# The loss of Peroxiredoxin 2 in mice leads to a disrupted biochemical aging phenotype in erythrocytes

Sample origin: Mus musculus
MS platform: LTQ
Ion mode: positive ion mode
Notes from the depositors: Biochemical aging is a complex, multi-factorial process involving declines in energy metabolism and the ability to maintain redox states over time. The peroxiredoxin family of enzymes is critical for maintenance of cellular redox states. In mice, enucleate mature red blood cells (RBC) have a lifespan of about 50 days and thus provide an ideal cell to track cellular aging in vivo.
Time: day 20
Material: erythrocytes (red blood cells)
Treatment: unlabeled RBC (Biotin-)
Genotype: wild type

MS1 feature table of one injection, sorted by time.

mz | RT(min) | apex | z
662.9 | 5.06 | 6.7e3 | -
580.2 | 5.06 | 6.3e3 | -
214.2 | 5.07 | 5.1e4 | -
686.5 | 5.07 | 3.8e4 | -
323.3 | 5.07 | 3.3e4 | -
389.2 | 5.07 | 2.8e4 | -
238.2 | 5.07 | 1.8e4 | -
740.7 | 5.07 | 1.2e4 | -
744.5 | 5.07 | 1.2e4 | -
859.5 | 5.07 | 1.1e4 | -
537.3 | 5.07 | 9.4e3 | -
665.0 | 5.07 | 7.4e3 | -
622.3 | 5.07 | 7.1e3 | -
216.1 | 5.08 | 4.7e4 | -
261.2 | 5.08 | 2.0e4 | -
696.0 | 5.08 | 1.5e4 | -
365.2 | 5.08 | 1.3e4 | -
610.1 | 5.08 | 1.2e4 | -
430.3 | 5.08 | 1.2e4 | -
612.2 | 5.08 | 1.1e4 | -
546.3 | 5.08 | 9.9e3 | -
661.9 | 5.08 | 7.8e3 | -
768.2 | 5.08 | 7.0e3 | -
583.0 | 5.08 | 6.1e3 | -
285.2 | 5.08 | 3.9e4 | -
294.2 | 5.08 | 3.0e4 | -
235.1 | 5.08 | 2.8e4 | -
859.0 | 5.08 | 1.8e4 | -
602.3 | 5.08 | 1.3e4 | -
694.9 | 5.08 | 1.2e4 | -
721.8 | 5.08 | 8.7e3 | -
588.2 | 5.08 | 7.7e3 | -
435.9 | 5.09 | 5.4e4 | -
454.0 | 5.09 | 4.9e4 | 1
416.2 | 5.09 | 1.8e4 | -
757.7 | 5.09 | 1.7e4 | -
829.6 | 5.09 | 1.4e4 | -
569.3 | 5.09 | 8.5e3 | -
613.2 | 5.09 | 8.2e3 | -
491.3 | 5.09 | 7.9e3 | -
623.4 | 5.09 | 6.7e3 | -
460.1 | 5.09 | 4.8e4 | -
453.3 | 5.09 | 4.6e4 | -
855.8 | 5.09 | 3.6e4 | -
830.7 | 5.09 | 3.0e4 | -
563.5 | 5.09 | 2.7e4 | -
586.1 | 5.09 | 2.5e4 | -
848.0 | 5.09 | 2.4e4 | -
559.3 | 5.09 | 1.8e4 | -
518.3 | 5.09 | 1.4e4 | -
514.2 | 5.09 | 1.4e4 | -
522.3 | 5.09 | 1.3e4 | -
462.1 | 5.09 | 1.2e4 | -
692.3 | 5.09 | 1.0e4 | -
516.1 | 5.09 | 9.5e3 | -
646.3 | 5.09 | 9.4e3 | -
628.9 | 5.09 | 7.3e3 | -
142.2 | 5.09 | 7.1e3 | -
773.1 | 5.09 | 6.8e3 | -
165.0 | 5.10 | 4.9e4 | -
503.3 | 5.10 | 3.3e4 | 1
558.3 | 5.10 | 2.4e4 | -
502.1 | 5.10 | 2.1e4 | -
826.3 | 5.10 | 1.9e4 | -
587.1 | 5.10 | 1.7e4 | -
570.3 | 5.10 | 1.6e4 | -
545.5 | 5.10 | 1.6e4 | -
523.0 | 5.10 | 1.5e4 | -
696.9 | 5.10 | 1.5e4 | -
816.7 | 5.10 | 1.2e4 | -
802.7 | 5.10 | 1.1e4 | -
735.7 | 5.10 | 1.1e4 | -
668.5 | 5.10 | 1.1e4 | -
866.9 | 5.10 | 1.1e4 | -
573.2 | 5.10 | 1.0e4 | -
813.7 | 5.11 | 4.7e4 | -
814.6 | 5.11 | 4.3e4 | -
812.7 | 5.11 | 4.0e4 | -
854.2 | 5.11 | 2.9e4 | -
837.0 | 5.11 | 2.2e4 | -
295.2 | 5.11 | 2.0e4 | -
365.5 | 5.11 | 2.0e4 | -
743.4 | 5.11 | 1.1e4 | -
739.3 | 5.11 | 1.0e4 | -
531.4 | 5.11 | 9.4e3 | -
330.0 | 5.11 | 5.1e4 | -
273.2 | 5.11 | 3.7e4 | -
310.1 | 5.11 | 3.3e4 | -
798.5 | 5.11 | 2.5e4 | -
575.3 | 5.11 | 1.2e4 | -
535.2 | 5.11 | 1.1e4 | -
700.1 | 5.11 | 9.8e3 | -
471.3 | 5.11 | 9.6e3 | -
128.3 | 5.11 | 8.6e3 | -
415.2 | 5.12 | 6.0e4 | -
358.4 | 5.12 | 5.3e4 | -
440.2 | 5.12 | 5.2e4 | -
312.4 | 5.12 | 5.0e4 | -
858.8 | 5.12 | 3.5e4 | 1
461.2 | 5.12 | 2.6e4 | -
553.1 | 5.12 | 2.2e4 | 1
309.2 | 5.12 | 2.2e4 | -
552.1 | 5.12 | 2.0e4 | -
703.5 | 5.12 | 1.5e4 | -
792.8 | 5.12 | 1.5e4 | -
467.1 | 5.12 | 1.5e4 | -
674.4 | 5.12 | 1.4e4 | -
688.4 | 5.12 | 1.2e4 | -
444.3 | 5.12 | 1.2e4 | -
524.4 | 5.12 | 1.1e4 | -
839.4 | 5.12 | 9.9e3 | -
414.3 | 5.13 | 3.9e4 | -
707.5 | 5.13 | 2.3e4 | -
467.6 | 5.13 | 1.3e4 | -
780.5 | 5.13 | 1.1e4 | -
686.5 | 5.13 | 1.0e4 | -
105.1 | 5.13 | 9.9e3 | -
430.4 | 5.13 | 6.2e4 | -
388.3 | 5.13 | 5.4e4 | -
213.2 | 5.13 | 5.0e4 | -
434.5 | 5.13 | 4.5e4 | -
835.0 | 5.13 | 3.6e4 | 1
298.3 | 5.13 | 3.1e4 | -
452.3 | 5.13 | 2.4e4 | -
658.3 | 5.13 | 2.4e4 | 1
308.2 | 5.13 | 2.3e4 | -
860.2 | 5.13 | 1.8e4 | -
858.2 | 5.13 | 1.5e4 | -
656.2 | 5.13 | 1.5e4 | -
458.3 | 5.13 | 1.4e4 | -
536.0 | 5.13 | 1.2e4 | -
469.3 | 5.13 | 1.1e4 | -
685.9 | 5.14 | 5.9e4 | -
660.5 | 5.14 | 5.3e4 | -
776.4 | 5.14 | 4.3e4 | -
533.2 | 5.14 | 3.5e4 | 1
478.1 | 5.14 | 3.2e4 | -
334.1 | 5.14 | 2.8e4 | -
333.2 | 5.14 | 2.6e4 | -
663.4 | 5.14 | 2.5e4 | -
296.2 | 5.14 | 2.2e4 | -
619.4 | 5.14 | 2.2e4 | -
593.1 | 5.14 | 2.0e4 | -
482.2 | 5.14 | 1.8e4 | -
662.1 | 5.14 | 1.8e4 | -
678.6 | 5.14 | 1.6e4 | -
577.5 | 5.14 | 1.4e4 | -
530.5 | 5.14 | 1.4e4 | -
652.3 | 5.14 | 1.4e4 | -
520.1 | 5.14 | 1.2e4 | -
610.1 | 5.14 | 1.2e4 | -
665.2 | 5.14 | 1.2e4 | -
555.3 | 5.14 | 1.1e4 | -
579.4 | 5.14 | 1.1e4 | -
521.4 | 5.14 | 1.0e4 | -
258.1 | 5.15 | 4.9e4 | -
306.1 | 5.15 | 4.4e4 | -
276.1 | 5.15 | 3.0e4 | -
305.2 | 5.15 | 2.9e4 | -
335.2 | 5.15 | 2.8e4 | -
211.1 | 5.15 | 2.7e4 | -
221.2 | 5.15 | 2.4e4 | -
719.4 | 5.15 | 2.4e4 | -
370.3 | 5.15 | 2.2e4 | -
481.3 | 5.15 | 1.9e4 | -
748.3 | 5.15 | 1.8e4 | -
549.2 | 5.15 | 1.4e4 | -
603.5 | 5.15 | 1.2e4 | -
653.1 | 5.15 | 1.1e4 | -
665.9 | 5.15 | 8.8e3 | -
596.7 | 5.15 | 7.4e3 | -
409.3 | 5.15 | 5.3e4 | -
364.2 | 5.15 | 4.1e4 | -
383.3 | 5.15 | 3.5e4 | -
450.2 | 5.15 | 3.4e4 | -
366.3 | 5.15 | 3.4e4 | -
405.0 | 5.15 | 3.4e4 | -
369.4 | 5.15 | 3.1e4 | -
718.5 | 5.15 | 2.0e4 | -
586.3 | 5.15 | 1.8e4 | -
680.3 | 5.15 | 1.5e4 | -
797.6 | 5.15 | 1.5e4 | -
526.2 | 5.15 | 1.1e4 | -
320.3 | 5.16 | 4.5e4 | -
695.4 | 5.16 | 4.1e4 | -
259.2 | 5.16 | 4.1e4 | -
510.2 | 5.16 | 3.8e4 | -
272.2 | 5.16 | 3.1e4 | -
543.7 | 5.16 | 2.5e4 | -
621.5 | 5.16 | 2.3e4 | -
528.3 | 5.16 | 2.2e4 | -
827.6 | 5.16 | 2.1e4 | -
615.4 | 5.16 | 1.8e4 | -
508.2 | 5.16 | 1.6e4 | -
699.3 | 5.16 | 1.6e4 | -
728.3 | 5.16 | 1.5e4 | -
564.3 | 5.16 | 1.5e4 | -
698.3 | 5.16 | 1.4e4 | -
463.4 | 5.16 | 1.4e4 | -
578.4 | 5.16 | 1.3e4 | -
